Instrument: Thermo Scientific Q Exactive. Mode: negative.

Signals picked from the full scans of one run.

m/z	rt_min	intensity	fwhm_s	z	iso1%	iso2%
173.082	10.31	2.2e5	9	-	-	-
136.892	10.31	2.2e5	14	-	-	-
160.089	10.31	9.5e4	9	-	-	-
135.895	10.31	6.9e4	16	-	-	-
287.065	10.31	5.9e4	7	-	-	-
283.142	10.31	4.8e4	7	-	-	-
157.051	10.34	4.2e4	81	-	-	-
72.993	10.36	9.7e4	40	-	-	-
122.072	10.36	7.0e4	6	-	-	-
166.062	10.36	4.4e4	21	-	-	-
313.120	10.39	2.5e5	10	1	19	-
235.073	10.39	1.2e5	10	-	-	-
235.954	10.41	1.5e5	30	-	-	-
109.041	10.43	9.9e4	14	-	-	-
236.953	10.43	9.0e4	31	-	-	-
105.046	10.43	4.0e4	31	-	-	-
134.036	10.43	3.6e4	21	-	-	-
281.108	10.46	2.8e5	13	1	10	-
251.097	10.46	7.3e4	13	-	-	-
208.935	10.46	7.1e4	27	-	-	-
249.981	10.46	7.1e4	10	-	-	-
95.010	10.46	5.1e4	16	-	-	-
94.951	10.46	4.2e4	11	-	-	-
124.007	10.48	4.1e5	7	-	-	-
238.025	10.48	3.6e5	18	1	11	33
181.064	10.48	3.5e5	13	1	12	6
399.097	10.48	2.5e5	10	1	17	-
145.014	10.48	2.5e5	11	-	-	-
107.050	10.48	1.8e5	16	-	-	-
134.061	10.48	1.7e5	13	-	-	-
789.235	10.48	1.3e5	10	1	43	-
356.029	10.48	1.2e5	11	-	-	-
216.043	10.48	1.2e5	9	-	-	-
117.035	10.48	1.1e5	11	-	-	-
608.160	10.48	8.9e4	16	-	-	-
279.992	10.48	8.5e4	10	-	-	-
218.022	10.48	7.8e4	20	-	-	-
236.002	10.48	6.3e4	9	-	-	-
133.053	10.48	5.8e4	7	-	-	-
115.921	10.48	5.6e4	21	-	-	-
542.215	10.48	5.4e4	6	-	-	-
417.060	10.48	5.3e4	9	-	-	-
136.077	10.48	4.7e4	11	-	-	-
278.035	10.48	4.0e4	11	-	-	-
354.032	10.50	2.1e5	13	-	-	-
276.055	10.50	1.8e5	11	-	-	-
180.992	10.50	1.2e5	10	-	-	-
278.044	10.50	9.8e4	18	-	-	-
441.081	10.50	9.2e4	13	1	25	37
162.056	10.50	9.1e4	14	-	-	-
468.100	10.50	8.6e4	13	-	-	-
148.041	10.50	6.8e4	34	-	-	-
421.079	10.50	5.9e4	18	-	-	-
602.153	10.50	5.6e4	11	-	-	-
81.046	10.50	4.7e4	51	-	-	-
358.024	10.50	4.6e4	13	-	-	-
144.111	10.50	3.9e4	66	-	-	-
278.001	10.53	1.1e5	23	-	-	-
236.024	10.53	4.6e4	18	-	-	-
72.009	10.53	3.6e4	63	-	-	-
91.030	10.55	7.1e4	26	-	-	-
107.036	10.55	6.7e4	14	-	-	-
73.029	10.58	4.0e5	103	-	-	-
138.020	10.60	3.6e5	300	-	-	-
94.951	10.60	6.9e4	10	-	-	-
136.016	10.60	3.7e4	98	-	-	-
196.994	10.62	1.5e5	67	-	-	-
427.087	10.62	8.0e4	21	1	21	-
198.954	10.62	6.9e4	100	-	-	-
284.052	10.65	2.7e5	33	1	12	-
242.041	10.65	1.3e5	24	-	-	-
344.073	10.65	8.4e4	37	-	-	-
251.068	10.65	3.6e4	20	-	-	-
245.043	10.67	1.8e5	9	-	-	-
308.013	10.67	1.4e5	31	1	16	-
420.105	10.67	7.4e4	11	1	20	-
260.007	10.67	4.9e4	20	-	-	-
366.055	10.67	4.0e4	30	-	-	-
130.040	10.69	2.2e5	13	-	-	-
116.111	10.69	6.6e4	7	-	-	-
115.004	10.69	6.3e4	14	-	-	-
76.970	10.72	3.9e5	39	-	-	-
116.032	10.72	2.6e5	6	-	-	-
140.964	10.72	6.8e4	10	-	-	-
348.006	10.72	5.4e4	34	-	-	-
324.044	10.74	4.9e4	21	-	-	-
116.057	10.77	1.0e5	6	-	-	-
179.989	10.79	1.4e5	14	-	-	-
159.066	10.81	1.0e5	20	-	-	-
232.979	10.81	6.6e4	71	-	-	-
87.020	10.81	5.2e4	13	-	-	-
76.970	10.84	3.9e5	8	-	-	-
95.980	10.84	2.8e5	47	-	-	-
214.049	10.84	9.2e4	13	-	-	-
534.152	10.84	9.1e4	17	1	31	-
379.092	10.84	8.3e4	17	-	-	-
130.060	10.84	6.9e4	14	-	-	-
127.897	10.84	6.5e4	20	-	-	-
258.921	10.84	6.2e4	50	-	-	-
339.200	10.84	5.0e4	58	-	-	-
319.128	10.84	4.9e4	11	-	-	-
220.179	10.84	4.7e4	25	-	-	-
340.924	10.84	4.3e4	8	-	-	-
214.072	10.84	4.2e4	25	-	-	-
160.935	10.84	4.2e4	6	-	-	-
248.072	10.84	4.1e4	30	-	-	-
136.863	10.84	3.8e4	14	-	-	-
255.133	10.86	3.9e5	11	-	-	-
292.034	10.86	2.0e5	15	-	-	-
349.092	10.86	1.8e5	11	-	-	-
129.092	10.86	1.7e5	213	-	-	-
125.899	10.86	1.6e5	21	-	-	-
233.151	10.86	1.3e5	11	-	-	-
289.071	10.86	1.2e5	10	-	-	-
119.947	10.86	7.8e4	53	-	-	-
351.087	10.86	7.3e4	10	-	-	-
232.050	10.86	5.7e4	15	-	-	-
190.040	10.86	5.6e4	15	-	-	-
291.066	10.86	5.3e4	8	-	-	-
274.061	10.86	5.2e4	13	-	-	-
222.937	10.86	3.6e4	24	-	-	-
75.009	10.88	3.6e5	36	-	-	-
200.054	10.88	2.3e5	15	-	-	-
125.900	10.88	2.0e5	23	-	-	-
132.868	10.88	1.3e5	18	-	-	-
114.937	10.88	8.4e4	18	-	-	-
294.029	10.88	7.7e4	18	-	-	-
134.866	10.88	5.9e4	20	-	-	-
254.107	10.88	5.5e4	11	-	-	-
258.083	10.88	5.2e4	17	-	-	-
232.012	10.88	4.1e4	17	-	-	-
117.115	10.91	2.1e5	11	-	-	-
225.015	10.91	1.4e5	17	-	-	-
85.029	10.91	1.2e5	88	-	-	-
131.071	10.91	9.4e4	31	-	-	-
134.865	10.91	8.5e4	20	-	-	-
222.016	10.91	8.4e4	23	-	-	-
121.014	10.91	7.7e4	53	-	-	-
134.973	10.91	6.0e4	51	-	-	-
147.946	10.91	5.3e4	17	-	-	-
173.957	10.91	4.9e4	50	-	-	-
225.052	10.91	4.7e4	26	-	-	-
96.985	10.91	4.3e4	36	-	-	-
166.957	10.91	3.6e4	30	-	-	-
122.022	10.93	1.0e5	25	-	-	-
238.067	10.93	7.8e4	14	-	-	-
180.926	10.93	4.7e4	34	-	-	-
130.040	10.95	2.2e5	15	-	-	-
211.000	10.95	9.9e4	45	-	-	-
176.984	10.95	9.6e4	67	-	-	-
94.951	10.95	7.4e4	25	-	-	-
114.056	10.95	6.6e4	24	-	-	-
186.104	10.95	6.5e4	107	-	-	-
262.029	10.95	5.7e4	17	-	-	-
80.012	10.95	4.5e4	30	-	-	-
146.082	10.95	3.6e4	7	-	-	-
182.989	10.98	5.9e4	27	-	-	-
213.015	10.98	5.0e4	20	-	-	-
164.035	10.98	4.6e4	43	-	-	-
84.009	10.98	4.4e4	31	-	-	-
180.030	10.98	4.1e4	21	-	-	-
157.098	11.00	8.2e4	16	-	-	-
166.015	11.00	6.2e4	43	-	-	-
116.093	11.00	4.2e4	18	-	-	-
154.947	11.02	3.1e5	73	-	-	-
130.040	11.05	2.1e5	7	-	-	-
96.960	11.05	7.9e4	10	-	-	-
116.054	11.05	7.2e4	9	-	-	-
76.970	11.07	4.1e5	30	-	-	-
95.980	11.07	2.4e5	27	-	-	-
204.971	11.07	2.0e5	34	-	-	-
95.010	11.07	6.7e4	21	-	-	-
94.951	11.07	5.8e4	6	-	-	-
122.967	11.07	5.2e4	30	-	-	-
155.947	11.07	3.6e4	20	-	-	-
130.135	11.09	2.0e5	21	1	6	-
131.035	11.12	2.4e5	13	-	-	-
286.974	11.12	5.1e4	36	-	-	-
310.935	11.12	3.7e4	28	-	-	-
101.981	11.14	5.6e4	30	-	-	-
181.009	11.17	3.3e5	41	-	-	-
130.040	11.17	1.8e5	9	1	12	-
183.005	11.17	7.8e4	58	-	-	-
294.904	11.17	5.9e4	23	-	-	-
162.960	11.19	2.7e5	33	-	-	-
228.932	11.19	1.8e5	26	-	-	-
188.939	11.19	1.7e5	30	-	-	-
270.943	11.19	9.4e4	31	-	-	-
116.972	11.19	7.5e4	51	-	-	-
143.991	11.19	6.3e4	38	-	-	-
96.977	11.21	1.7e5	75	-	-	-
100.986	11.21	1.1e5	47	-	-	-
130.040	11.24	1.6e5	10	-	-	-
144.975	11.24	9.1e4	34	-	-	-
204.913	11.24	5.4e4	28	-	-	-
184.968	11.24	3.9e4	20	-	-	-
246.981	11.26	9.6e4	40	-	-	-
159.015	11.26	4.0e4	27	-	-	-
116.032	11.29	3.4e5	9	-	-	-
145.051	11.29	1.1e5	21	-	-	-
